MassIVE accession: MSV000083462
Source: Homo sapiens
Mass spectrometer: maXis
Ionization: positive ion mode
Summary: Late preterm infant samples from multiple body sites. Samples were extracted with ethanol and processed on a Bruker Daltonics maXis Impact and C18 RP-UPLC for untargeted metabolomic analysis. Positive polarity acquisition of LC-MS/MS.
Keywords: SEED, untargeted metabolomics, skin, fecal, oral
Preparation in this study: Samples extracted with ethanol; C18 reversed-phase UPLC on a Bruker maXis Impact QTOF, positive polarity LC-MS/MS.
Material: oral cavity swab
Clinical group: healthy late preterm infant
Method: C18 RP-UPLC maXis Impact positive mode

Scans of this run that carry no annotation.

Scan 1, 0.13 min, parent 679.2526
337.1050 50
338.1078 11
365.1356 100
366.1399 23

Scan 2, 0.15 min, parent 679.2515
337.1041 51
338.1059 12
365.1354 100
366.1393 16

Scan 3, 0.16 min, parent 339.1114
105.0334 37
149.0615 6
163.0746 17
215.0225 7
337.1025 100

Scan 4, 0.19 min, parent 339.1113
105.0321 31
149.0572 7
163.0760 19
212.9816 4
215.0214 6
337.1053 100
339.1125 4

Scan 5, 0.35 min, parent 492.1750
104.0522 21
118.0874 5
119.0490 5
123.0463 4
130.0499 10
132.1007 10
133.0312 35
136.0750 38
148.0611 23
150.0583 100
151.0607 9
152.0575 6
165.0554 29
175.1059 4
182.0806 36
187.1084 8
203.1031 10
217.0835 6
217.1172 7
226.1540 8
235.1189 7
263.0609 7
268.1068 7
362.0995 6
365.1036 65
366.1098 7

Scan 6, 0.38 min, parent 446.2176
86.0968 51
132.1019 100
133.1054 6
149.0593 15

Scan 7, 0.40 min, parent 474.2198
86.0966 41
132.1019 100
133.1048 7
163.0754 14

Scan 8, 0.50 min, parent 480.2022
120.0806 100
121.0837 11
131.0493 4
149.0594 11
166.0862 96
167.0890 9

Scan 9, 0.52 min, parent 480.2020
120.0808 100
121.0841 10
149.0601 10
166.0862 89
167.0893 8

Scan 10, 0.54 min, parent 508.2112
120.0807 100
121.0840 10
131.0489 4
149.0601 7
163.0748 12
166.0860 100
167.0898 11
337.1055 8

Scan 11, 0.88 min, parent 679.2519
337.1044 49
338.1079 8
365.1361 100
366.1387 22

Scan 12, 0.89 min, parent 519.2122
146.0595 13
159.0927 6
188.0705 100
189.0728 10
205.0968 21
337.1053 14

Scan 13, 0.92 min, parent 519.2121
146.0603 12
159.0926 4
188.0706 100
189.0736 13
205.0978 25
337.1055 8

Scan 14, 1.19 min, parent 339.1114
105.0329 51
163.0756 28
181.0819 20
183.0999 8
197.0106 5
337.1052 100
339.1072 7

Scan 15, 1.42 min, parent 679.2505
337.1040 44
338.1066 10
365.1355 100
366.1384 19

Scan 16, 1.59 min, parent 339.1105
105.0330 36
139.0378 6
163.0734 22
271.0706 6
337.1036 100
339.1116 7

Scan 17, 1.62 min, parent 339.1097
105.0336 43
139.0385 7
163.0750 36
197.0113 6
227.0235 4
269.0617 4
271.0740 13
337.1045 100
339.1125 4

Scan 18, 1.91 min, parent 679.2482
337.1045 59
338.1072 13
365.1346 100
366.1390 23
367.1421 5

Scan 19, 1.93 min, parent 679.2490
337.1037 50
338.1085 11
365.1355 100
366.1394 20

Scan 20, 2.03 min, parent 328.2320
70.0645 12
105.0335 25
149.0592 100
229.1540 24
326.2113 5

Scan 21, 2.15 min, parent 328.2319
70.0663 14
86.0960 4
105.0333 32
149.0592 100
183.1480 8
203.0599 9
221.0684 10
229.1533 26

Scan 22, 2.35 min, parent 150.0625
77.0386 19
95.0492 25
105.0343 100
106.0364 11

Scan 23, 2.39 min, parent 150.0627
77.0386 18
95.0491 36
105.0341 100
106.0408 9

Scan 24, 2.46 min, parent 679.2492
337.1030 51
338.1087 8
365.1351 100
366.1375 25

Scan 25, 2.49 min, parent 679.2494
337.1044 44
338.1052 10
365.1349 100
366.1374 22

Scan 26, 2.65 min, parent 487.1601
120.0805 5
209.0774 40
210.0814 4
244.1273 6
301.0720 100
302.0735 15
303.0688 5
341.1813 8

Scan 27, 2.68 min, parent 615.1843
301.0706 16
337.1025 100
338.1075 20

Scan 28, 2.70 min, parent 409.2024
391.1911 98
392.1949 17
407.1885 12
409.2022 100

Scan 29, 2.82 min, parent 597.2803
101.0702 5
229.1541 28
230.1588 4
265.1392 6
281.1350 47
282.1392 8
283.1498 100
284.1531 17
285.1527 5
337.1029 52
338.1060 8

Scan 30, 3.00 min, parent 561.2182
213.0427 9
231.0528 38
249.0628 78
250.0668 8
387.1304 100
388.1343 16
405.1402 6

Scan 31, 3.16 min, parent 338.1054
86.0958 20
105.0325 26
116.0689 27
181.0478 43
229.1526 32
233.0678 19
305.1407 15
306.1452 17
336.1435 21
338.1053 100

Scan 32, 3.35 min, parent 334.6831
105.0324 26
149.0586 100
150.0625 16
201.1205 5

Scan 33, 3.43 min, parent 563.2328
245.0675 13
263.0773 25
301.0934 36
302.0969 5
319.1036 100
320.1070 14
563.2329 7

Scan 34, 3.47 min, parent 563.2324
123.0438 17
149.0571 12
245.0678 13
247.0922 80
249.0775 9
249.1071 12
253.1389 13
261.1088 44
262.1126 10
263.0783 36
267.1571 20
279.1212 66
289.0887 9
291.1174 20
293.1354 13
301.0939 37
303.0860 34
307.1198 9
307.1501 20
308.1536 9
319.1041 100
320.1122 14
321.1253 13
337.1018 86
338.1061 17
351.1801 12
365.1332 15
563.2260 9

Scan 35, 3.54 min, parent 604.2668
227.0571 6
245.0675 25
263.0779 57
264.0813 6
281.0884 4
415.1606 100
416.1640 20
417.1658 4
433.1708 6

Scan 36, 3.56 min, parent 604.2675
227.0575 8
245.0676 32
263.0777 84
264.0816 9
281.0888 6
415.1602 100
416.1643 21
417.1638 5
433.1710 5

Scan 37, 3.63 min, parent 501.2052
107.0487 12
108.0498 2
116.0685 1
130.0647 2
133.0632 2
158.9960 4
161.0986 2
177.0065 4
178.0633 2
183.0894 4
184.0736 15
185.0448 5
187.1121 2
188.0687 2
225.0411 2
229.0947 20
230.0958 2
267.1530 2
268.0931 16
283.1473 2
291.0854 3
291.1208 2
309.0984 3
319.1069 2
355.1174 2
498.7019 2
499.1990 4
501.2050 100

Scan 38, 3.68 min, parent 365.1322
70.0632 13
95.0840 10
98.9750 13
105.0323 27
107.0482 74
127.0875 11
133.0637 12
141.0217 9
145.0981 11
155.0808 12
163.0252 9
167.0682 14
179.0027 16
197.0039 11
215.0216 26
217.1325 10
247.0639 29
265.0688 41
267.0540 21
285.0643 31
289.0732 13
303.1488 10
307.0818 22
309.1574 10
349.1924 34
363.1719 10
363.2097 14
365.1334 100

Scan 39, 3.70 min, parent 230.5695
77.0380 8
95.0480 11
105.0329 100
106.0361 10
149.0581 51
150.0609 6
160.9897 15
163.0266 6
178.9999 39
181.0362 5
197.0099 58
198.0129 5
215.0205 88
216.0240 8

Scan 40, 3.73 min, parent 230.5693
77.0386 8
95.0482 13
105.0326 100
106.0361 11
149.0581 55
150.0617 6
160.9894 15
163.0265 7
178.9995 32
181.0359 5
197.0098 60
198.0133 4
215.0203 93
216.0238 7

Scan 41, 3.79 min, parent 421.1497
105.0328 13
149.0581 33
163.0746 5
167.0675 4
180.9884 5
181.0477 4
197.0111 8
211.0633 7
215.0193 6
217.0728 6
229.0723 42
230.0762 6
233.0755 4
247.0834 100
248.0879 10
249.0902 5
267.0503 8
285.0572 6
301.0917 15
405.1840 5
419.2028 7
421.1552 17

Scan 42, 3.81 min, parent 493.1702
151.0379 4
191.1045 4
215.0200 5
227.1243 4
251.1568 4
257.1013 5
267.1155 8
283.0821 25
283.1519 6
301.0925 100
302.0955 13
303.0903 5
319.1041 31
320.1080 8
493.1678 5

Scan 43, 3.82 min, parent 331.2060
105.0324 25
149.0580 100
150.0616 11
331.2069 13

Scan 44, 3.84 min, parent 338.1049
97.0643 13
105.0332 20
105.0686 12
107.0463 12
107.0840 12
130.0649 23
135.0776 13
151.0401 14
160.9867 12
176.0690 15
178.9979 29
179.1161 33
197.0101 69
209.1082 12
215.0189 100
221.0789 36
225.1217 95
226.1217 15
230.0737 14
249.0425 12
257.0661 12
267.0475 14
279.1575 13
285.0633 32
319.1910 16
335.1805 16
336.1826 26
338.1056 67

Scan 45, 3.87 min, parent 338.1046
105.0314 15
123.0800 7
130.0605 8
147.0784 9
149.0583 7
151.0714 10
160.9906 8
176.0684 7
178.9960 19
179.1157 42
197.0097 40
198.0143 8
215.0207 66
216.0180 11
217.1652 6
221.0801 11
225.0925 7
225.1224 100
226.1205 12
267.0545 19
268.0488 7
285.0622 19
293.1799 8
295.0503 8
296.2180 13
335.1877 9
336.1850 35
338.1049 25

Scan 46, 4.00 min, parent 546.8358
89.0590 13
133.0845 17
177.1104 9
233.0753 16
337.1013 100
338.1031 17

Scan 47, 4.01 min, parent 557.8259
80.0522 10
87.0417 10
89.0592 68
102.0672 13
124.0794 11
133.0836 100
134.0840 8
144.0755 30
146.0923 9
149.0576 16
155.0978 14
166.0884 14
177.1102 59
181.0480 8
221.1343 18
240.1109 8
241.0744 14
259.0824 46
277.0922 61
278.0913 10
295.1018 8
347.1711 11
349.1602 12
371.0726 11
389.0868 9
433.1519 8
555.1841 20
556.1925 10

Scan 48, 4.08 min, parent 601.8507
87.0415 6
89.0587 91
102.0663 11
107.0483 8
124.0789 9
131.0682 7
133.0842 100
134.0870 6
144.0757 36
146.0938 6
149.0589 7
155.0981 9
166.0867 15
168.1059 6
177.1102 69
185.0777 7
188.1009 16
210.1156 6
221.1350 22
285.0621 6
287.1244 8
317.1129 13
337.1039 12
365.1301 13
391.1675 10
407.0517 23
408.0530 8
599.3298 7

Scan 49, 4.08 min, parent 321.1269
99.0422 18
105.0309 22
107.0493 16
111.0802 14
149.0560 19
151.0753 16
192.9782 11
209.1148 17
305.1730 19
306.1983 15
319.1530 14
321.1275 100

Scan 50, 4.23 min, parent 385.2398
103.0534 6
105.0333 5
107.0470 8
107.0831 6
116.0685 11
123.0785 7
130.0949 6
137.0948 5
147.1151 10
155.1056 7
158.0910 8
175.1168 32
185.0832 13
193.1209 10
203.0933 21
217.0810 12
219.0889 8
220.0848 6
221.1036 45
229.0716 29
239.1362 24
247.0821 100
248.0863 10
265.0920 39
282.0800 5
308.1848 8
383.1928 5
385.2404 33

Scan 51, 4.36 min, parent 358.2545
97.1003 4
105.0315 76
106.0342 6
123.0796 6
127.1077 5
133.0980 4
149.0557 5
149.0947 6
153.0906 5
163.0737 100
163.1095 4
164.0759 7
177.0878 4
209.1156 14
306.0721 4
